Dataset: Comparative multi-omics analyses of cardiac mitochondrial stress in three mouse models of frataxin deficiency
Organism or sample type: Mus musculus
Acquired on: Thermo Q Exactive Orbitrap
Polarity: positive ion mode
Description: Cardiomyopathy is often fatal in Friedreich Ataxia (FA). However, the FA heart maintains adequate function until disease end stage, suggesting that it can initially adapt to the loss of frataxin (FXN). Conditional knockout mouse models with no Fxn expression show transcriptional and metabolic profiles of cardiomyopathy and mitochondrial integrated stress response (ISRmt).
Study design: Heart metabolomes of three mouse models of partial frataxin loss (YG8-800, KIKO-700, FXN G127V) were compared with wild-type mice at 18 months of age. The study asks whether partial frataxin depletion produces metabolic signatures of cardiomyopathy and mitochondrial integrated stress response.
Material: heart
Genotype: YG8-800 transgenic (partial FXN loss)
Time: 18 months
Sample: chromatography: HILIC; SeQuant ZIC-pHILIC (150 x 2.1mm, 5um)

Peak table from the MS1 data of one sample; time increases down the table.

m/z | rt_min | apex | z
222.055 | 13.45 | 3.1e4 | -
212.110 | 13.45 | 2.8e4 | -
811.994 | 13.45 | 2.5e4 | -
546.998 | 13.47 | 8.1e4 | 1
208.075 | 13.47 | 4.1e4 | -
359.084 | 13.47 | 2.9e4 | -
189.153 | 13.47 | 2.8e4 | -
389.095 | 13.49 | 2.9e5 | 1
529.969 | 13.49 | 1.2e5 | 1
144.138 | 13.49 | 4.4e4 | -
196.080 | 13.49 | 3.3e4 | -
172.133 | 13.49 | 2.6e4 | -
166.054 | 13.49 | 2.4e4 | -
213.094 | 13.51 | 7.0e4 | -
183.061 | 13.51 | 4.2e4 | -
168.069 | 13.51 | 3.9e4 | -
589.991 | 13.51 | 3.7e4 | -
166.052 | 13.51 | 3.3e4 | -
343.164 | 13.51 | 2.9e4 | -
190.157 | 13.51 | 2.8e4 | -
351.068 | 13.51 | 2.7e4 | -
153.102 | 13.51 | 2.5e4 | -
206.077 | 13.53 | 2.2e5 | -
164.056 | 13.53 | 1.9e5 | -
347.149 | 13.53 | 1.4e5 | 1
205.154 | 13.53 | 4.6e4 | -
205.082 | 13.53 | 3.5e4 | -
228.170 | 13.53 | 2.8e4 | -
333.057 | 13.53 | 2.8e4 | -
627.947 | 13.55 | 9.0e4 | 1
605.979 | 13.55 | 7.4e4 | -
725.924 | 13.55 | 4.1e4 | -
423.182 | 13.55 | 3.6e4 | -
567.969 | 13.55 | 2.8e4 | -
458.181 | 13.57 | 1.9e5 | 1
766.063 | 13.59 | 5.0e4 | -
545.959 | 13.59 | 3.4e4 | -
82.674 | 13.59 | 2.6e4 | -
551.968 | 13.61 | 7.3e4 | -
152.070 | 13.61 | 5.9e4 | -
912.003 | 13.61 | 5.5e4 | -
372.544 | 13.61 | 4.8e4 | -
175.144 | 13.61 | 4.0e4 | -
132.082 | 13.61 | 3.7e4 | -
719.090 | 13.61 | 3.4e4 | -
627.200 | 13.61 | 3.0e4 | -
747.909 | 13.61 | 2.5e4 | -
136.057 | 13.64 | 4.4e4 | -
191.164 | 13.64 | 4.2e4 | -
933.986 | 13.64 | 2.7e4 | -
426.991 | 13.66 | 1.7e5 | 1
410.086 | 13.66 | 3.6e4 | -
292.203 | 13.66 | 2.5e4 | -
248.090 | 13.68 | 5.5e4 | -
136.056 | 13.68 | 4.8e4 | -
566.077 | 13.68 | 2.8e4 | -
234.087 | 13.70 | 1.6e5 | -
137.059 | 13.70 | 1.3e5 | -
212.105 | 13.70 | 7.3e4 | -
136.067 | 13.70 | 6.6e4 | -
136.066 | 13.70 | 4.3e4 | -
448.973 | 13.72 | 4.5e4 | -
248.097 | 13.74 | 2.7e5 | -
340.080 | 13.74 | 1.7e5 | 1
253.081 | 13.74 | 3.5e4 | -
649.942 | 13.74 | 3.3e4 | -
362.062 | 13.74 | 2.5e4 | -
252.993 | 13.76 | 6.8e4 | -
180.086 | 13.76 | 4.3e4 | -
132.072 | 13.76 | 3.5e4 | -
181.008 | 13.76 | 2.6e4 | -
263.087 | 13.81 | 9.4e4 | -
394.091 | 13.81 | 6.9e4 | -
290.098 | 13.83 | 7.6e4 | -
404.025 | 13.87 | 3.5e5 | 1
246.109 | 13.87 | 1.9e5 | 1
402.226 | 13.89 | 5.5e4 | -
426.007 | 13.89 | 5.1e4 | -
519.178 | 13.89 | 3.1e4 | -
307.083 | 13.94 | 2.2e5 | 2
103.086 | 13.94 | 1.5e5 | -
315.158 | 13.94 | 6.1e4 | -
568.137 | 13.94 | 4.1e4 | -
637.114 | 13.94 | 4.0e4 | 1
270.148 | 13.94 | 3.8e4 | -
824.246 | 13.94 | 3.7e4 | -
735.093 | 13.94 | 3.3e4 | -
288.228 | 13.94 | 2.6e4 | -
657.123 | 13.96 | 8.2e4 | -
249.071 | 13.96 | 6.5e4 | -
250.051 | 13.96 | 4.7e4 | -
192.050 | 13.96 | 3.4e4 | -
112.050 | 14.05 | 1.1e5 | -
187.000 | 14.07 | 9.5e4 | -
204.027 | 14.07 | 3.0e4 | -
208.982 | 14.09 | 4.4e4 | -
604.104 | 14.09 | 2.7e4 | -
230.964 | 14.11 | 6.7e4 | -
262.906 | 14.16 | 7.4e4 | -
238.038 | 14.16 | 3.8e4 | -
248.076 | 14.16 | 3.4e4 | -
158.922 | 14.18 | 2.6e4 | -
136.057 | 14.20 | 3.4e4 | -
277.103 | 14.22 | 5.6e4 | -
300.891 | 14.22 | 3.3e4 | -
204.123 | 14.25 | 3.8e5 | -
590.089 | 14.25 | 5.9e4 | -
347.228 | 14.25 | 4.5e4 | -
240.925 | 14.25 | 4.2e4 | -
711.046 | 14.25 | 3.5e4 | -
115.086 | 14.27 | 1.7e5 | -
183.974 | 14.27 | 7.3e4 | -
134.100 | 14.27 | 2.4e4 | -
689.064 | 14.31 | 1.1e5 | 1
190.138 | 14.31 | 3.9e4 | -
372.216 | 14.33 | 6.9e4 | -
212.105 | 14.33 | 3.5e4 | -
355.018 | 14.36 | 5.2e4 | -
173.128 | 14.38 | 3.2e4 | -
142.086 | 14.40 | 7.5e4 | -
263.087 | 14.40 | 5.8e4 | -
313.064 | 14.42 | 3.5e5 | 1
134.045 | 14.42 | 9.0e4 | -
524.152 | 14.42 | 3.9e4 | -
116.107 | 14.42 | 3.2e4 | -
397.102 | 14.45 | 4.9e4 | -
113.107 | 14.45 | 4.6e4 | -
329.038 | 14.45 | 3.1e4 | -
335.046 | 14.45 | 2.6e4 | -
394.145 | 14.47 | 3.7e4 | -
158.621 | 14.49 | 6.7e4 | -
271.053 | 14.49 | 3.8e4 | -
249.071 | 14.51 | 1.5e5 | 1
193.134 | 14.51 | 2.6e4 | -
537.099 | 14.54 | 2.7e4 | -
412.004 | 14.58 | 6.9e4 | -
212.106 | 14.58 | 3.5e4 | -
385.067 | 14.60 | 2.6e5 | 1
350.030 | 14.60 | 3.5e4 | -
290.207 | 14.62 | 6.7e4 | 1
332.019 | 14.62 | 5.5e4 | -
746.098 | 14.62 | 4.8e4 | 1
757.056 | 14.62 | 2.8e4 | -
405.997 | 14.62 | 2.6e4 | -
142.938 | 14.65 | 1.2e5 | -
183.965 | 14.65 | 9.8e4 | -
262.888 | 14.65 | 4.0e4 | -
509.970 | 14.65 | 3.4e4 | -
164.920 | 14.67 | 6.6e4 | -
356.075 | 14.67 | 2.9e4 | -
262.897 | 14.69 | 3.5e4 | -
338.030 | 14.71 | 2.6e5 | 1
466.013 | 14.71 | 1.1e5 | 1
360.012 | 14.71 | 6.9e4 | -
606.084 | 14.71 | 6.1e4 | -
168.123 | 14.71 | 5.8e4 | -
152.056 | 14.71 | 4.1e4 | -
123.594 | 14.76 | 6.3e4 | -
487.996 | 14.76 | 2.8e4 | -
145.108 | 14.78 | 7.2e4 | -
149.060 | 14.78 | 7.1e4 | -
390.079 | 14.78 | 4.2e4 | -
164.930 | 14.80 | 1.2e5 | -
262.906 | 14.85 | 6.4e4 | -
240.925 | 14.85 | 3.4e4 | -
454.869 | 14.85 | 2.7e4 | -
432.887 | 14.85 | 2.5e4 | -
142.948 | 14.87 | 2.6e5 | -
268.163 | 14.87 | 7.9e4 | -
247.178 | 14.87 | 6.7e4 | -
484.975 | 14.87 | 4.5e4 | -
120.102 | 14.87 | 4.0e4 | -
246.194 | 14.89 | 4.3e4 | -
300.891 | 14.89 | 3.0e4 | -
502.002 | 14.91 | 8.9e4 | -
246.191 | 14.94 | 3.9e4 | -
327.085 | 14.94 | 3.3e4 | -
506.958 | 14.98 | 3.2e4 | -
330.072 | 14.98 | 3.1e4 | -
113.046 | 14.98 | 2.6e4 | -
261.121 | 15.00 | 5.9e4 | -
258.980 | 15.02 | 4.7e4 | -
356.956 | 15.02 | 4.1e4 | -
297.056 | 15.02 | 3.8e4 | -
318.039 | 15.02 | 3.2e4 | -
297.006 | 15.02 | 2.7e4 | -
215.016 | 15.05 | 2.8e5 | 1
316.051 | 15.05 | 7.1e4 | 1
252.972 | 15.05 | 4.6e4 | -
277.013 | 15.05 | 3.1e4 | -
275.024 | 15.05 | 2.8e4 | -
409.019 | 15.05 | 2.6e4 | -
405.199 | 15.07 | 2.9e4 | -
487.213 | 15.09 | 3.6e4 | -
384.967 | 15.11 | 4.3e4 | -
322.992 | 15.11 | 3.1e4 | -
362.985 | 15.13 | 3.1e4 | -
306.075 | 15.20 | 1.9e5 | 1
174.124 | 15.20 | 6.1e4 | -
328.057 | 15.20 | 5.1e4 | -
